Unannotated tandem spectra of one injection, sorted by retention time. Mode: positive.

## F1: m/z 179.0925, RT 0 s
95.0608:176 120.0556:30 137.0820:999 179.0928:166

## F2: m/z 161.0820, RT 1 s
79.0296:88 92.0499:62 93.0451:372 94.0402:20 94.0529:28 95.0607:123 96.0448:156 105.0452:25 107.0606:39 108.0558:37 111.0555:75 119.0605:146 120.0557:648 121.0635:184 134.0712:137 144.0556:20 161.0819:999

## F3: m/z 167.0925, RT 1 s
125.0822:999 149.0234:123 167.0930:139

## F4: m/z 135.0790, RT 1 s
84.0323:92 93.0452:999 94.0529:946 95.0606:32 135.0790:907

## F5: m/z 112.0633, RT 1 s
83.0609:608 83.9719:39 95.0608:142 97.0399:76 112.0635:999

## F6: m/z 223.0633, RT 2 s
89.0602:594 96.1119:115 133.0852:127 195.1234:167 218.9937:143 223.0625:999

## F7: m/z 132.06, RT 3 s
80.0500:115 82.0293:34 91.0295:999 105.0450:179

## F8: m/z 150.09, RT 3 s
81.0455:248 85.0403:143 86.9496:132 108.0560:999 122.0321:252

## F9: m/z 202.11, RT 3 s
161.0821:999 179.0926:377 202.1087:184

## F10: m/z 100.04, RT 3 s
83.0863:566 85.0402:567 100.0398:999

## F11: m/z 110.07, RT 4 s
82.0534:84 93.0453:324 110.0717:999

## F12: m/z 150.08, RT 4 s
81.0452:247 108.0557:999 122.0322:191

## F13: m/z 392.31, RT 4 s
149.0233:999 150.0267:471 167.0338:240 168.0372:130

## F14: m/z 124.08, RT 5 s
82.0531:611 83.0503:144 83.0564:999

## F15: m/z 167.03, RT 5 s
125.0822:999 149.0233:100

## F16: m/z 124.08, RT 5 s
82.0531:535 83.0503:145 83.0564:999

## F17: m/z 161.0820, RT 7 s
79.0296:89 80.0501:26 92.0499:92 93.0452:412 94.0532:37 95.0608:115 96.0448:162 105.0450:31 107.0606:39 108.0557:49 111.0556:64 119.0605:177 120.0558:762 121.0636:202 134.0713:156 161.0820:999

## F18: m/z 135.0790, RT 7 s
84.0323:97 93.0451:993 94.0529:999 95.0608:48 135.0790:907

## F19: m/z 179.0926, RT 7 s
84.9603:32 96.8969:39 96.9383:33 114.9479:36 132.9584:30 137.0820:98 137.9227:218 137.9641:148 141.9588:125 142.9666:40 155.9333:643 155.9745:999 172.9529:37 173.9439:106

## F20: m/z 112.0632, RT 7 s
88.0047:36 89.0024:999 98.0076:610 107.0128:35

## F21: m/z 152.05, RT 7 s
84.9381:148 88.0047:663 97.0099:496 100.0144:115 101.0256:86 102.9485:377 107.9601:999 115.9642:102 116.9724:47 120.9593:87 125.9642:313 126.9724:98 128.9709:304 129.0202:218 132.9590:47 133.9747:102 137.9640:52 138.9801:91 142.9490:51 143.9743:90 146.9733:130 146.9818:178

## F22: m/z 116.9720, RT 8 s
75.9359:185 84.9601:64 87.0046:78 91.8595:36 94.0125:66 96.9150:33 98.9620:54 100.1124:548 103.0176:56 113.9641:365 116.9723:999

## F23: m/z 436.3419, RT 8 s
149.0233:999 167.0338:300 279.1581:120

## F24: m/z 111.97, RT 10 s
88.0047:78 88.9528:131 89.0024:999 97.0099:53 98.0076:755 107.0128:50 111.9685:47

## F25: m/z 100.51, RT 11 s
76.9335:39 83.0496:31 83.0860:46 88.0046:50 89.0024:999 97.0099:36 98.0076:795

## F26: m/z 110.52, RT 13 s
77.9993:60 87.0045:999 88.0046:120 90.9481:37 96.0097:120 97.0099:91

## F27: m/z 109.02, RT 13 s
77.0016:53 86.0068:999 88.0047:34 95.0120:133 97.0099:36

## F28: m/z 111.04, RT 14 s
79.0184:55 83.0497:49 87.0044:199 88.0046:999 97.0098:795 106.0148:82

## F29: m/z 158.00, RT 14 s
78.9977:54 97.0079:289 102.0916:56 106.9922:446 111.9685:295 125.0025:999 129.9789:131 139.9632:34 158.0031:31

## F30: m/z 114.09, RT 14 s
90.9481:999 108.9585:148 114.0915:344

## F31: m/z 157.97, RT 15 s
78.9976:51 88.9529:30 97.0080:231 102.0915:30 106.9922:426 111.9686:284 125.0025:999 129.9790:113 157.9739:39

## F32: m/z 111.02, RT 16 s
79.0184:94 83.0496:41 87.0045:292 88.0046:999 96.0097:44 97.0098:768 106.0149:75

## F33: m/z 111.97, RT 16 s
88.9528:999 89.0024:739 98.0076:608 106.9634:197 107.0126:54 111.9686:393

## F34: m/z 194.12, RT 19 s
82.9339:26 135.0440:180 141.9701:152 142.9780:217 152.9624:26 156.9578:37 170.9133:28 170.9729:701 188.9240:114 194.1172:999

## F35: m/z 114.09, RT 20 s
90.9481:999 108.9585:169 114.0915:450

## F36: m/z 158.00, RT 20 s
78.9976:67 97.0079:310 102.0918:59 106.9922:445 111.9685:292 125.0026:999 129.9789:157 139.9632:34

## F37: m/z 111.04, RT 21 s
79.0185:107 83.0495:50 87.0044:179 88.0046:999 97.0099:931 106.0153:44

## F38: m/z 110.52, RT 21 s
77.9992:74 87.0045:999 88.0046:103 90.9481:35 96.0097:140 97.0099:71

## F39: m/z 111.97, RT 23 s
79.9971:40 84.0449:31 88.9528:999 89.0024:702 98.0076:537 106.9632:245 111.9684:346

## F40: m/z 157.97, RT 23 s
78.9977:61 88.9528:42 97.0080:264 102.0916:38 106.9922:400 111.9685:340 125.0026:999 129.9789:144 139.9632:35 157.9736:45

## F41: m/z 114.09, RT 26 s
90.9481:999 108.9585:194 114.0915:532

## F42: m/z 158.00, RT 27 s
78.9976:62 97.0080:308 102.0917:59 106.9922:409 111.9685:291 125.0026:999 129.9791:120

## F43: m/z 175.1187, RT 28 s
112.0871:49 115.0867:14 116.0707:436 130.0974:160 157.1081:46 158.0922:188 175.1187:999

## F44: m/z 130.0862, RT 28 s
84.0449:999 84.0812:830 130.0862:469

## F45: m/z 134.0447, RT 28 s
88.0397:999 116.0344:156 134.0447:116

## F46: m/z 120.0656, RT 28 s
84.0448:130 102.0552:999 102.0916:88 120.0656:280

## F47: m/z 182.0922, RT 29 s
84.0814:31 87.0446:23 94.9298:20 95.0606:106 96.0450:93 109.0762:543 121.0758:17 123.0425:105 129.1021:31 136.0756:193 136.0868:366 138.1022:72 151.9509:28 165.0540:95 182.0925:999

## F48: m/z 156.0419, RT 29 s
83.0608:36 95.0607:47 110.0715:999 130.0629:60 156.0419:747

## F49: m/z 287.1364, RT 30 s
156.0419:928 170.0575:999 202.9173:43 287.1339:159

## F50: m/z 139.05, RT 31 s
93.0451:80 95.0607:131 121.0397:634 139.0500:999

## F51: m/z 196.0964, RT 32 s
81.0339:17 83.0496:29 96.0447:428 101.0600:259 110.0602:15 124.0393:24 136.0370:23 150.0914:17 172.9521:28 196.0965:999

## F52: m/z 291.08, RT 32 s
160.1330:999 291.0836:599

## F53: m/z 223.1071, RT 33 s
83.0496:47 86.0969:98 101.0600:462 123.0553:541 123.0916:172 129.1022:29 223.1074:999

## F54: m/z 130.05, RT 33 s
84.0449:219 84.0813:999 130.0499:41

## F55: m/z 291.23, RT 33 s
160.1330:999

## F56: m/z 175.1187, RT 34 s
112.0871:48 116.0707:481 118.0868:24 129.1022:20 130.0974:172 157.1082:38 158.0922:178 175.1187:999

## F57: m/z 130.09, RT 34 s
84.0448:275 84.0812:999 130.0862:524

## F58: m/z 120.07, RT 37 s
84.0449:151 102.0552:999 102.0919:41

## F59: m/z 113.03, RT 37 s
95.0243:138 95.0608:209 96.0084:999

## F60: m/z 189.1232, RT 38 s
84.0812:180 86.0967:61 100.0759:50 118.0863:999 125.0208:33 126.0913:346 129.0746:38 129.1022:142 130.0499:44 130.0861:112 143.0905:41 143.1177:381 172.0961:51 189.1224:373

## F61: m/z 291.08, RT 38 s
160.1330:999 291.0837:623

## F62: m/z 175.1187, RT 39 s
112.0758:43 112.0871:47 114.1028:17 115.0586:21 116.0708:431 118.0865:29 129.1019:40 130.0976:163 157.1081:46 158.0923:175 175.1187:999

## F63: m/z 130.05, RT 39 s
84.0449:255 84.0813:999 130.0499:52

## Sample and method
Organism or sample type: Homo sapiens
Acquired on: Q Exactive
Study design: Fecal samples from participants of a citizen-science gut microbiome project (American Gut and UK gut) were analysed by mass spectrometry.
Method: Q Exactive
Material: feces
Project: AMG SeedGrant
MassIVE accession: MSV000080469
